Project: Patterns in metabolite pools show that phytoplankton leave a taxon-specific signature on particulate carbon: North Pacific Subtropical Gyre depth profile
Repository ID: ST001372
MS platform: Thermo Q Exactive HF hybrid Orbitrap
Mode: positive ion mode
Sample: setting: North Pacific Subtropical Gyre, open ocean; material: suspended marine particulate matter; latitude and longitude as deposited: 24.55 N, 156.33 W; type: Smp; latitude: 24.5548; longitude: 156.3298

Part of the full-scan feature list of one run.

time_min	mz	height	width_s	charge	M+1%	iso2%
7.75	196.048	1.1e6	5	2	15	-
7.75	208.575	1.1e6	5	2	18	-
7.84	136.062	1.2e6	1	1	5	-
7.84	127.039	1.0e6	1	-	-	-
7.94	244.191	3.3e6	2	1	13	-
7.94	226.180	2.4e6	2	1	12	1
8.02	94.046	1.4e7	1	1	1	-
8.02	151.035	3.7e6	1	1	12	13
8.02	123.041	2.7e6	1	-	-	-
8.02	164.067	2.6e6	1	1	5	14
8.02	95.044	2.2e6	1	-	-	-
8.02	114.559	1.8e6	1	-	-	-
8.02	94.546	1.6e6	1	-	-	-
8.02	180.073	7.9e5	1	-	-	-
8.22	208.040	1.3e6	402	-	-	-
8.24	182.136	1.0e6	5	1	8	-
8.24	136.062	7.3e5	2	1	4	-
8.45	228.196	1.7e6	7	1	13	1
8.53	172.170	1.9e7	3	1	11	-
8.53	180.044	1.5e6	382	1	7	-
8.60	122.547	9.4e6	441	-	-	-
8.79	199.988	7.3e5	13	-	-	-
8.92	136.062	9.4e5	1	-	-	-
8.96	314.185	1.1e6	3	1	26	4
9.04	274.274	1.0e6	4	1	17	1
9.15	136.062	8.8e5	2	-	-	-
9.73	123.049	1.1e6	324	-	-	-
9.90	136.062	8.9e5	1	-	-	-
10.46	242.284	2.0e6	22	1	17	1
10.50	235.169	7.5e5	4	1	13	-
10.55	136.062	9.8e5	1	-	-	-
10.55	127.039	7.6e5	1	-	-	-
10.95	313.144	1.4e6	3	1	20	1
11.03	118.065	4.3e6	30	1	9	-
11.03	171.149	1.6e6	16	1	9	-
11.14	242.284	1.2e7	4	1	17	1
11.70	130.533	1.2e6	404	-	-	-
11.71	270.279	4.3e6	3	1	18	2
12.66	213.983	7.4e5	455	-	-	-
13.11	338.342	8.1e5	3	1	24	2
